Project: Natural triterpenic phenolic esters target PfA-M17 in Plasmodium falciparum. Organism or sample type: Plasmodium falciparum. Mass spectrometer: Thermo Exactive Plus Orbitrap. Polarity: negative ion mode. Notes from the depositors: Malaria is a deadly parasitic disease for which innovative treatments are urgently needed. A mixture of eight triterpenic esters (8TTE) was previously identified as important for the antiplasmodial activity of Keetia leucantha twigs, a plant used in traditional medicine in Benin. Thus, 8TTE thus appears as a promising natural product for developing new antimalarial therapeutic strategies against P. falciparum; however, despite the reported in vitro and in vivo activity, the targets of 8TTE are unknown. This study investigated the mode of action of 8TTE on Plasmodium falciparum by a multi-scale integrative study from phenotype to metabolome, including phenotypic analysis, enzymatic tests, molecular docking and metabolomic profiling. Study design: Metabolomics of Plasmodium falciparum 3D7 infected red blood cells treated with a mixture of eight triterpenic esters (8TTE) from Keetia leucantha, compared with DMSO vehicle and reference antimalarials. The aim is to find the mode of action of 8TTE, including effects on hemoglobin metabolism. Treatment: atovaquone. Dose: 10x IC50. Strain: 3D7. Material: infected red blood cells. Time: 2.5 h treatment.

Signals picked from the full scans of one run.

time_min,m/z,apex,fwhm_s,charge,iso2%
20.08,286.202,1.3e6,8,-,-
20.08,423.287,1.3e6,35,-,-
20.08,304.168,1.0e6,4,-,-
20.08,386.303,6.6e5,12,-,-
20.09,409.307,4.4e6,6,1,-
20.09,288.218,1.6e6,6,-,-
20.09,348.218,1.6e6,7,1,-
20.09,345.239,1.0e6,7,-,-
20.09,386.291,7.4e5,6,-,-
20.09,375.250,6.8e5,7,-,-
20.09,495.344,6.7e5,16,-,-
20.10,297.218,2.9e6,7,1,-
20.10,554.526,1.4e6,7,1,-
20.10,351.302,5.2e5,4,-,-
20.11,335.270,1.9e6,7,1,-
20.11,526.386,1.2e6,7,1,-
20.12,465.370,1.6e6,5,1,-
20.12,253.192,7.9e5,7,-,-
20.12,341.197,5.3e5,8,-,-
20.13,358.260,3.0e6,6,1,-
20.13,372.287,1.2e6,6,1,-
20.13,373.263,8.6e5,6,-,-
20.13,339.302,8.1e5,7,-,-
20.13,493.329,7.5e5,11,-,-
20.14,479.385,2.0e6,7,1,-
20.14,264.197,1.5e6,15,1,-
20.14,378.338,5.7e5,6,-,-
20.14,374.255,5.5e5,10,-,-
20.15,365.281,2.8e6,10,1,-
20.15,302.234,2.6e6,5,1,-
20.16,361.271,3.4e6,4,1,-
20.16,401.258,2.2e6,5,1,33
20.16,592.433,8.0e5,6,1,-
20.17,461.303,1.2e6,6,1,-
20.17,373.234,1.1e6,10,-,-
20.17,511.375,7.8e5,23,-,-
20.17,650.512,6.8e5,5,-,-
20.18,292.192,4.0e6,6,1,-
20.18,338.270,1.6e6,8,1,-
20.18,465.297,1.3e6,12,1,-
20.18,320.200,1.1e6,10,-,-
20.18,430.329,8.0e5,14,-,-
20.18,390.248,6.0e5,6,-,-
20.18,569.454,5.8e5,5,-,-
20.19,433.271,5.7e5,10,-,-
20.20,346.240,1.5e6,5,-,-
20.20,433.345,8.8e5,5,-,-
20.20,636.496,7.1e5,8,-,-
20.21,453.297,2.0e6,6,1,-
20.21,567.438,1.8e6,4,1,-
20.21,481.401,1.7e6,6,1,-
20.21,347.234,1.6e6,7,1,-
20.21,378.265,1.3e6,6,1,-
20.21,654.543,8.7e5,5,1,-
20.21,355.297,8.4e5,6,-,-
20.21,416.321,7.9e5,16,-,-
20.21,400.234,6.2e5,6,-,-
20.21,251.176,6.0e5,4,-,-
20.21,460.332,5.1e5,4,-,-
20.22,371.291,5.0e6,11,1,-
20.22,393.276,5.0e6,7,1,-
20.22,318.184,3.6e6,6,1,33
20.22,370.260,2.7e6,8,1,-
20.22,296.223,2.4e6,5,1,-
20.22,509.360,1.9e6,6,1,-
20.22,484.376,1.3e6,6,1,-
20.22,328.249,1.2e6,7,-,-
20.22,313.214,1.2e6,10,-,-
20.22,513.391,6.9e5,6,-,-
20.22,562.422,1.2e6,4,1,-
20.22,482.360,6.3e5,6,-,-
20.22,341.225,6.1e5,6,-,-
20.22,417.276,5.2e5,33,-,-
20.23,405.276,1.6e6,17,1,-
20.23,448.307,1.6e6,4,1,-
20.24,465.370,2.8e6,6,1,-
20.24,330.265,7.4e5,6,-,-
20.24,553.422,6.3e5,6,-,-
20.25,270.207,4.4e6,6,1,-
20.25,429.297,3.5e6,15,1,-
20.25,380.244,1.9e6,5,1,-
20.25,412.271,1.7e6,6,1,-
20.25,398.291,8.3e5,30,-,-
20.25,447.323,6.5e5,5,-,-
20.26,401.302,3.0e6,7,1,-
20.26,405.253,1.5e6,7,1,27
20.26,537.427,1.1e6,4,1,-
20.26,399.258,8.2e5,5,-,-
20.26,515.334,7.7e5,7,-,-
20.26,546.428,6.7e5,4,-,-
20.26,497.396,6.7e5,8,-,-
20.26,277.228,6.6e5,4,-,-
20.27,283.239,5.2e6,6,1,-
20.27,408.276,2.4e6,5,1,-
20.27,416.265,1.6e6,7,1,-
20.27,353.317,7.9e5,7,-,-
20.27,497.323,5.7e5,7,-,-
20.28,309.255,3.3e6,4,1,-
20.28,302.189,2.4e6,4,1,30
20.28,288.218,1.9e6,6,1,-
20.28,345.231,1.9e6,4,1,37
20.28,533.432,1.8e6,4,1,-
20.28,493.365,1.2e6,6,1,-
20.28,473.279,1.0e6,6,-,-
20.28,551.443,7.7e5,6,1,-
20.28,431.291,7.2e5,7,-,-
20.28,408.312,5.6e5,4,-,-
20.28,362.254,5.5e5,8,-,-
20.28,372.258,5.2e5,8,-,-
20.29,437.302,1.5e6,57,1,-
20.29,310.239,1.2e6,7,1,-
20.30,387.287,2.3e6,8,1,-
20.30,469.328,1.7e6,15,1,-
20.30,439.273,6.3e5,5,-,-
20.31,463.318,3.3e6,6,1,-
20.32,389.258,5.1e6,7,1,29
20.33,619.436,3.2e6,3,1,-
20.33,350.234,3.2e6,7,1,-
20.33,441.333,1.6e6,11,1,-
20.33,568.542,1.0e6,7,1,-
20.33,391.274,8.6e5,15,-,-
20.33,401.266,8.4e5,6,-,-
20.33,415.354,5.6e5,10,-,-
20.34,334.239,1.4e6,8,1,-
20.34,329.245,1.1e6,9,1,-
20.35,410.303,8.3e5,6,-,-
20.35,277.181,5.2e5,8,-,-
20.36,398.255,3.3e6,10,-,-
20.36,455.422,5.5e5,14,-,-
20.36,335.234,4.4e6,5,1,-
20.36,443.385,7.8e5,6,1,-
20.36,433.247,7.1e5,6,-,-
20.37,333.232,2.8e6,5,-,-
20.37,466.365,1.5e6,5,1,-
20.37,385.307,1.5e6,8,1,-
20.38,353.281,5.3e6,10,1,-
20.38,297.255,3.7e6,5,1,-
20.38,435.287,2.3e6,10,1,-
20.39,335.229,8.5e5,5,-,-
20.39,333.227,6.4e5,5,-,-
20.39,415.309,5.8e5,9,-,-
20.40,414.334,2.5e6,5,1,-
20.40,461.303,1.3e6,10,1,-
20.40,375.242,1.1e6,6,-,-
20.40,354.313,8.2e5,5,-,-
20.40,434.291,7.5e5,7,-,-
20.40,390.290,6.7e5,5,-,-
20.40,297.153,6.7e5,6,-,-
20.40,420.276,5.8e5,6,-,-
20.41,465.297,1.5e6,6,1,-
20.41,279.244,8.7e5,4,-,-
20.41,479.313,8.4e5,54,1,-
20.41,457.329,5.7e5,51,-,-
20.43,354.265,5.0e6,5,1,-
20.43,263.165,4.1e6,11,1,-
20.43,437.339,2.7e6,6,1,-
20.43,308.223,1.2e6,8,1,-
20.43,407.281,7.3e5,4,-,-
20.43,469.438,6.7e5,11,1,-
20.43,364.261,6.3e5,5,-,-
20.44,471.380,1.0e6,7,1,-
20.44,400.271,7.2e5,7,-,-
20.44,265.181,6.3e5,8,-,-
20.45,262.181,3.0e6,6,1,-
20.45,640.491,5.2e5,5,-,-
20.46,570.449,7.9e5,6,1,-
20.47,336.255,9.4e5,21,-,-
20.48,332.224,4.0e6,10,-,-
20.48,343.297,3.4e6,5,1,-
20.48,368.244,2.7e6,7,1,-
20.48,376.232,2.5e6,4,1,-
20.48,375.236,1.3e6,5,1,29
20.48,331.260,1.0e6,6,-,-
20.48,331.229,8.2e5,4,-,-
20.48,624.496,6.7e5,6,1,-
20.51,397.307,3.6e6,7,1,-
20.51,407.292,2.4e6,7,1,-
20.51,455.386,2.3e6,7,1,-
20.51,250.181,1.6e6,12,1,-
20.51,393.349,1.2e6,6,1,-
20.51,467.313,1.1e6,8,1,-
20.51,347.234,9.8e5,6,1,-
20.51,373.263,9.4e5,4,-,-
20.51,428.265,5.7e5,11,-,-
20.51,267.208,4.5e6,7,1,-
20.51,425.339,3.3e6,6,1,-
20.51,371.328,1.0e6,5,1,-
20.52,340.250,3.8e6,18,1,-
20.52,447.308,6.4e5,7,-,-
20.52,676.163,6.4e5,11,1,-
20.53,365.281,2.5e6,6,1,-
20.53,414.298,2.0e6,7,1,-
20.53,457.291,6.5e5,5,-,-
20.53,413.284,6.3e5,5,-,-
20.53,401.258,6.2e5,8,-,-
20.53,526.459,5.8e5,13,1,-
20.53,323.271,5.8e5,17,-,-
20.53,321.219,5.3e5,6,-,-
20.54,375.266,2.8e6,6,1,-
20.54,338.234,1.4e6,14,1,-
